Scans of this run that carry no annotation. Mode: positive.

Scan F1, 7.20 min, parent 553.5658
[252.269,471]; [253.272,410]
[264.269,4133]; [265.272,4392]
[282.279,590]; [283.283,695]
[505.515,345]; [517.515,1278]
[535.528,10000]

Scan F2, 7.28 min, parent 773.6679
[184.073,839]; [264.268,950]
[265.272,720]; [563.558,597]
[574.554,596]; [575.559,3105]
[577.573,423]; [592.568,691]
[593.569,3660]; [611.578,425]
[755.622,10000]

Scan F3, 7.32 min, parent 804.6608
[184.073,1296]; [388.261,1623]
[415.319,607]; [417.336,4027]
[540.349,337]; [663.570,1548]
[746.603,10000]

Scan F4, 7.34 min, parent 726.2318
[83.084,491]; [337.280,3460]
[339.285,3930]; [339.302,4710]
[388.263,10000]; [390.269,1595]
[390.285,1026]; [462.291,1157]
[585.504,6328]; [585.539,2605]
[587.535,8478]

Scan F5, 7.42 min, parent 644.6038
[250.257,168]; [252.264,352]
[262.248,580]; [264.267,1644]
[264.292,129]; [282.277,356]
[596.576,65]; [614.595,967]
[626.582,2133]; [626.617,517]
[644.598,10000]

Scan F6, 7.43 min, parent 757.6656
[264.268,1648]; [265.271,1216]
[559.563,1159]; [576.567,827]
[577.572,3962]; [595.581,724]
[739.625,10000]

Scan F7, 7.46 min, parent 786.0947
[184.074,10000]; [264.268,407]
[576.568,302]; [588.578,1257]
[606.582,1586]; [767.647,571]
[768.630,4946]

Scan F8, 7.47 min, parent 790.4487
[125.001,533]; [184.073,10000]
[185.076,4603]; [186.078,2035]
[264.269,635]; [605.548,1528]
[610.590,541]; [788.100,1149]

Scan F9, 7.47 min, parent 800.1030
[184.074,4064]; [262.254,507]
[263.250,497]; [600.567,323]
[601.573,1888]; [602.585,1160]
[618.584,687]; [619.586,3378]
[620.596,6037]; [638.607,10000]
[658.579,1531]; [751.524,574]
[752.529,663]; [764.638,645]
[781.637,6739]; [782.648,2754]
[788.613,5798]; [789.619,5268]
[790.610,510]; [800.099,1426]

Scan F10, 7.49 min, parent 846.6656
[184.074,438]; [661.611,10000]
[788.615,4343]

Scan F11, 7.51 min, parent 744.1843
[184.072,2863]; [340.284,433]
[404.299,1651]; [603.535,10000]
[603.593,768]; [605.541,1539]
[629.541,588]

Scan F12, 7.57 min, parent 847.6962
[184.073,444]; [661.609,1261]
[662.614,10000]; [788.611,430]
[789.618,4827]

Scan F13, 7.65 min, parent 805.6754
[143.155,185]; [184.073,1613]
[185.078,81]; [264.265,93]
[388.289,74]; [392.291,439]
[393.299,306]; [413.306,711]
[414.310,891]; [536.302,84]
[537.319,158]; [606.541,71]
[606.567,62]; [608.576,232]
[620.572,200]; [624.604,70]
[625.631,88]; [626.613,368]
[642.622,161]; [643.619,242]
[664.571,538]; [746.608,65]
[747.601,494]; [787.555,98]
[787.662,98]; [788.625,101]
[788.661,357]; [805.672,10000]

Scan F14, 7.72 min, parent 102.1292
[60.047,10000]; [60.083,1321]
[102.128,6382]

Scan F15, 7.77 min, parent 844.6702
[264.269,438]; [617.605,388]
[628.601,395]; [629.605,2126]
[646.609,443]; [647.616,3010]
[659.599,745]; [665.626,331]
[809.670,10000]; [827.681,6304]
[844.669,2820]

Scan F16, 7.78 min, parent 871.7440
[184.072,1398]; [686.614,565]
[813.680,10000]

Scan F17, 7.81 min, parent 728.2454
[337.280,409]; [339.286,10000]
[390.281,4308]; [462.297,911]
[587.535,4255]; [710.558,1307]

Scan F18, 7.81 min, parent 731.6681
[135.117,320]; [265.252,477]
[266.256,363]; [294.315,765]
[295.319,740]; [307.299,1024]
[308.301,1256]; [339.288,10000]
[340.292,9512]; [392.292,9155]
[393.295,8950]; [462.296,1362]
[463.302,1641]; [466.327,397]
[467.331,507]; [572.548,402]
[589.553,1000]; [590.557,8921]
[713.566,1665]; [729.244,577]

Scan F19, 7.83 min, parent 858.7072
[59.064,540]; [184.071,1021]
[673.591,304]; [673.615,10000]
[782.658,1309]; [800.633,331]
[841.693,1018]

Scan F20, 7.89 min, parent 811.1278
[252.269,464]; [264.269,3669]
[265.273,320]; [282.280,630]
[600.606,453]; [612.607,2771]
[613.611,510]; [614.622,509]
[630.617,7871]; [631.623,1615]
[648.628,1074]; [792.668,10000]
[793.672,3767]

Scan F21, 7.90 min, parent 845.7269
[184.073,1816]; [605.614,408]
[630.614,1219]; [647.618,551]
[648.624,3435]; [660.595,3481]
[661.606,372]; [666.636,5169]
[769.659,986]; [787.668,8095]
[810.672,7020]; [828.682,10000]

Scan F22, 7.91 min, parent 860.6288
[675.626,10000]; [860.634,8047]

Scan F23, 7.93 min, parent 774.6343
[184.073,1716]; [633.578,1166]
[772.158,66]; [774.631,10000]

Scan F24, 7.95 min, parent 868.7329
[59.063,293]; [264.269,289]
[612.603,316]; [630.616,1322]
[648.627,221]; [792.669,3069]
[810.679,970]; [865.955,127]
[868.730,10000]

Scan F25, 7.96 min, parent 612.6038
[264.268,728]; [313.275,5513]
[339.289,5752]; [577.517,10000]
[595.531,1094]

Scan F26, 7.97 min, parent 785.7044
[264.269,1489]; [265.272,944]
[587.591,1185]; [604.600,748]
[605.604,4026]; [623.613,638]
[767.655,10000]

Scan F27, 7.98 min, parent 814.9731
[125.000,377]; [184.073,6137]
[185.076,2143]; [252.269,321]
[264.268,1574]; [604.600,914]
[616.600,4168]; [618.615,622]
[634.610,5352]; [652.626,681]
[796.662,10000]; [812.079,599]

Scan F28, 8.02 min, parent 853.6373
[184.073,198]; [264.271,54]
[288.265,51]; [638.618,142]
[655.633,156]; [656.625,403]
[673.629,247]; [674.652,61]
[794.545,152]; [794.585,723]
[818.679,1050]; [835.682,587]
[836.690,1159]; [850.954,73]
[853.649,10000]

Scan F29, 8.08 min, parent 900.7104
[184.073,782]; [715.658,1208]
[842.661,10000]; [900.706,4346]

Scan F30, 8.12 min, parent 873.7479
[184.073,1488]; [687.625,590]
[688.629,6647]; [689.642,359]
[815.696,10000]

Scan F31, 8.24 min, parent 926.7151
[184.073,581]; [448.344,712]
[508.365,1261]; [866.636,810]
[868.673,10000]

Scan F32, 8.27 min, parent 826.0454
[262.253,1112]; [263.255,890]
[627.624,1213]; [644.632,616]
[645.634,3899]; [663.644,562]
[664.654,320]; [807.688,10000]

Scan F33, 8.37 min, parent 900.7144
[184.073,815]; [632.632,809]
[633.635,1233]; [715.656,1309]
[794.682,1526]; [795.686,3773]
[812.694,1001]; [813.698,2425]
[842.660,10000]

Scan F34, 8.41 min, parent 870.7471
[59.064,359]; [184.073,195]
[264.268,343]; [614.619,368]
[632.632,1554]; [650.641,267]
[794.683,3604]; [812.694,1102]
[867.967,156]; [870.743,10000]

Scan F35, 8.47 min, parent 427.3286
[86.098,271]; [97.099,82]
[109.099,116]; [121.102,260]
[125.000,125]; [139.114,131]
[157.121,140]; [162.947,1004]
[185.118,1231]; [222.013,228]
[222.022,228]; [264.271,1199]
[286.688,94]; [315.253,148]
[406.326,393]; [418.323,2449]
[427.326,10000]

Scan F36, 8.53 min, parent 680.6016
[263.237,613]; [381.298,1462]
[383.315,6116]; [407.315,9063]
[409.329,2187]; [495.262,374]
[551.329,473]; [575.502,10000]
[607.389,658]; [662.647,580]
[663.449,2435]

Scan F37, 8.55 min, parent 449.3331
[59.063,10000]; [295.206,1099]
[419.329,1310]; [428.823,4197]
[428.845,1326]; [449.328,9302]

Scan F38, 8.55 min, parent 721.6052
[59.064,1005]; [184.071,468]
[184.080,150]; [185.070,150]
[282.275,139]; [283.275,325]
[340.299,203]; [341.286,204]
[606.555,4270]; [721.601,10000]

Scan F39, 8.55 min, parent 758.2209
[147.066,154]; [184.075,80]
[207.032,129]; [221.087,247]
[281.052,1115]; [295.103,62]
[326.966,65]; [339.290,119]
[341.021,537]; [355.068,416]
[367.323,92]; [390.274,59]
[415.045,471]; [420.310,57]
[429.087,748]; [503.107,1038]
[617.592,179]; [758.220,10000]

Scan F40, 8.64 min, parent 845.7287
[125.000,653]; [184.073,10000]
[185.076,3799]; [581.431,391]
[683.670,713]; [842.981,2155]

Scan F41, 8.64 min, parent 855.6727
[184.073,1006]; [683.593,341]
[713.639,310]; [714.642,3823]
[807.582,590]; [844.677,5376]
[845.679,349]; [855.668,10000]

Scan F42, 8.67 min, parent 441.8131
[162.949,353]; [293.185,1323]
[321.210,10000]; [367.371,759]
[379.286,991]; [424.436,738]
[441.815,4912]

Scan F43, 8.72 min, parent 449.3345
[59.063,4749]; [336.187,1276]
[368.333,383]; [368.349,164]
[394.274,227]; [419.346,234]
[428.341,319]; [428.834,709]
[431.445,237]; [449.334,10000]

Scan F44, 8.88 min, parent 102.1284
[58.069,325]; [60.047,10000]
[60.083,1340]; [102.127,5142]

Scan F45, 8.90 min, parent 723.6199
[59.063,1009]; [495.268,148]
[551.323,90]; [551.351,52]
[580.365,53]; [607.390,141]
[625.536,97]; [663.454,674]
[705.665,101]; [705.698,147]
[706.494,1101]; [723.621,10000]

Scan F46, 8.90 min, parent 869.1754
[184.073,7051]; [185.074,612]
[543.307,699]; [661.606,901]
[663.611,644]; [683.615,981]
[684.575,785]; [684.623,2290]
[685.586,2319]; [685.612,823]
[688.702,1312]; [706.701,997]
[710.611,800]; [808.566,1919]
[809.594,2612]; [825.545,1149]
[833.593,2167]; [844.650,1714]
[844.682,4248]; [844.710,2087]
[845.666,4051]; [845.697,4747]
[850.718,657]; [866.664,10000]
[866.720,1620]; [867.636,2578]
[867.661,5588]; [869.175,8608]

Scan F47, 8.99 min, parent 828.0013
[184.073,8177]; [264.267,900]
[265.275,685]; [279.292,326]
[339.297,319]; [549.496,609]
[629.621,1218]; [630.609,1305]
[646.655,1321]; [647.619,992]
[647.660,1473]; [664.606,335]
[686.603,454]; [687.632,795]
[689.643,455]; [712.626,462]
[783.544,485]; [792.668,723]
[809.695,10000]; [809.760,370]
[810.577,370]; [810.605,370]
[810.653,1419]; [810.692,969]

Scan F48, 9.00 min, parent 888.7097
[184.074,245]; [339.287,240]
[340.293,154]; [341.295,89]
[425.401,203]; [426.404,370]
[427.406,217]; [573.475,122]
[575.500,132]; [597.484,141]
[599.507,144]; [689.641,2286]
[690.645,208]; [691.646,801]
[703.656,1764]; [709.669,148]
[830.663,2964]; [853.722,707]
[858.688,169]; [871.695,92]
[871.740,100]; [880.665,246]
[881.676,114]; [884.711,121]
[888.715,10000]

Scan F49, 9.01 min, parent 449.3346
[59.063,4807]; [293.180,159]
[321.207,167]; [321.220,322]
[322.206,251]; [322.230,167]
[449.339,10000]

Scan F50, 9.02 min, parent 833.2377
[184.072,979]; [689.445,301]
[689.649,499]; [690.646,1117]
[691.647,10000]; [692.650,1446]
[833.234,2081]

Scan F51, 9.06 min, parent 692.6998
[302.131,360]; [414.258,307]
[414.278,307]; [577.514,10000]
[675.480,612]; [675.667,539]
[692.695,2065]

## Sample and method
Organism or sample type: Mus musculus
Sample: time: 24 weeks of age; strain: C57BL/6; treatment: high-fat diet, diet reversed to control; material: sciatic nerve
Study: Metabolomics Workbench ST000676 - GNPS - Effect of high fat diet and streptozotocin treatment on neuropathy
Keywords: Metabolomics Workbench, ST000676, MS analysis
